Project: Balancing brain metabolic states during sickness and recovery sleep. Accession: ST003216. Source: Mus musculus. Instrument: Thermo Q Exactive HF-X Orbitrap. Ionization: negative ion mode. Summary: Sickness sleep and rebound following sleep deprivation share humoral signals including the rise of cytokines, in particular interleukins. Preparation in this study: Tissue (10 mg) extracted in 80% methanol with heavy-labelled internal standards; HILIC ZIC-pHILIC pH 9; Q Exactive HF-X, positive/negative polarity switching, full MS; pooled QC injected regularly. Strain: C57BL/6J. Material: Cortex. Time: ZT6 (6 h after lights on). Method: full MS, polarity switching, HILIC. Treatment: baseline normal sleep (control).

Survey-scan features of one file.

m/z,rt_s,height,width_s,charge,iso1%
122.036,1283,9.5e5,5,-,-
134.036,1283,9.4e5,5,-,-
131.036,1283,7.6e5,6,-,-
91.030,1283,7.5e5,7,-,-
124.051,1283,7.2e5,6,-,-
82.041,1283,6.6e5,7,-,-
133.052,1283,6.2e5,6,-,-
92.025,1283,6.2e5,13,-,-
150.067,1283,6.1e5,6,-,-
108.020,1283,6.0e5,6,-,-
120.057,1283,5.8e5,6,-,-
159.068,1283,5.6e5,6,-,-
175.062,1283,5.3e5,7,-,-
110.036,1283,5.3e5,8,-,-
149.047,1283,4.9e5,6,-,-
95.025,1283,4.7e5,6,-,-
157.052,1283,4.6e5,6,-,-
177.078,1283,4.6e5,5,-,-
147.067,1283,4.3e5,6,-,-
171.068,1283,4.1e5,6,-,-
125.035,1283,4.0e5,6,-,-
202.073,1283,4.0e5,6,-,-
162.067,1283,3.9e5,5,-,-
161.047,1283,3.9e5,6,-,-
138.067,1283,3.6e5,6,-,-
189.078,1283,3.4e5,7,-,-
166.994,1284,1.2e6,9,-,-
96.970,1286,1.9e6,11,-,-
93.034,1287,3.8e6,11,-,-
143.108,1287,3.4e6,29,-,-
219.175,1287,3.3e6,54,-,-
84.009,1287,1.2e6,47,-,-
85.029,1287,7.9e5,39,-,-
107.036,1294,2.6e6,5,-,-
132.057,1294,1.6e6,5,-,-
163.062,1294,1.1e6,5,-,-
121.052,1294,1.1e6,5,-,-
148.052,1294,9.9e5,5,-,-
134.036,1294,9.3e5,5,-,-
136.051,1294,9.2e5,5,-,-
145.052,1294,9.0e5,5,-,-
91.030,1294,8.3e5,5,-,-
122.036,1294,7.9e5,5,-,-
133.052,1294,7.0e5,5,-,-
131.036,1294,6.6e5,5,-,-
150.067,1294,5.8e5,5,-,-
175.062,1294,5.7e5,5,-,-
147.068,1294,5.6e5,5,-,-
118.041,1294,5.4e5,5,-,-
159.068,1294,5.1e5,8,-,-
108.020,1294,4.4e5,5,-,-
162.067,1294,4.4e5,5,-,-
177.078,1294,4.0e5,5,-,-
130.041,1294,3.8e5,5,-,-
149.047,1294,3.7e5,5,-,-
101.061,1297,4.0e6,5,-,-
174.041,1299,2.9e6,15,-,-
85.029,1299,7.3e5,8,1,6
121.029,1302,4.1e6,15,-,-
93.034,1302,3.7e6,10,-,-
143.108,1302,3.4e6,39,-,-
107.036,1304,3.4e6,5,-,-
132.057,1304,1.9e6,5,-,-
163.062,1304,1.3e6,7,-,-
121.052,1304,1.2e6,5,-,-
131.036,1304,1.2e6,8,-,-
145.052,1304,1.2e6,6,-,-
148.052,1304,1.0e6,5,-,-
133.052,1304,9.7e5,5,-,-
136.051,1304,9.4e5,5,-,-
134.036,1304,9.2e5,5,-,-
122.036,1304,8.7e5,5,-,-
91.030,1304,8.0e5,5,-,-
171.067,1304,7.2e5,5,-,-
175.062,1304,6.9e5,7,-,-
120.057,1304,6.7e5,5,-,-
157.052,1304,6.6e5,8,-,-
118.041,1304,6.3e5,5,-,-
150.067,1304,6.2e5,5,-,-
147.067,1304,6.1e5,6,-,-
130.041,1304,5.2e5,6,-,-
177.078,1304,5.0e5,6,-,-
108.020,1304,4.9e5,6,-,-
105.046,1304,4.7e5,5,-,-
162.067,1304,4.5e5,6,-,-
189.078,1304,4.3e5,7,-,-
186.078,1304,3.7e5,9,-,-
187.062,1304,3.7e5,5,-,-
174.041,1306,2.9e6,23,-,-
101.061,1308,4.4e6,9,-,-
121.029,1308,4.1e6,10,-,-
93.034,1308,3.7e6,11,-,-
112.985,1310,8.2e5,96,-,-
107.036,1311,1.7e6,5,-,-
132.057,1311,1.0e6,8,-,-
121.052,1311,6.6e5,5,-,-
148.052,1311,5.8e5,8,-,-
134.036,1311,5.4e5,6,-,-
136.051,1311,5.3e5,8,-,-
133.052,1311,4.6e5,8,-,-
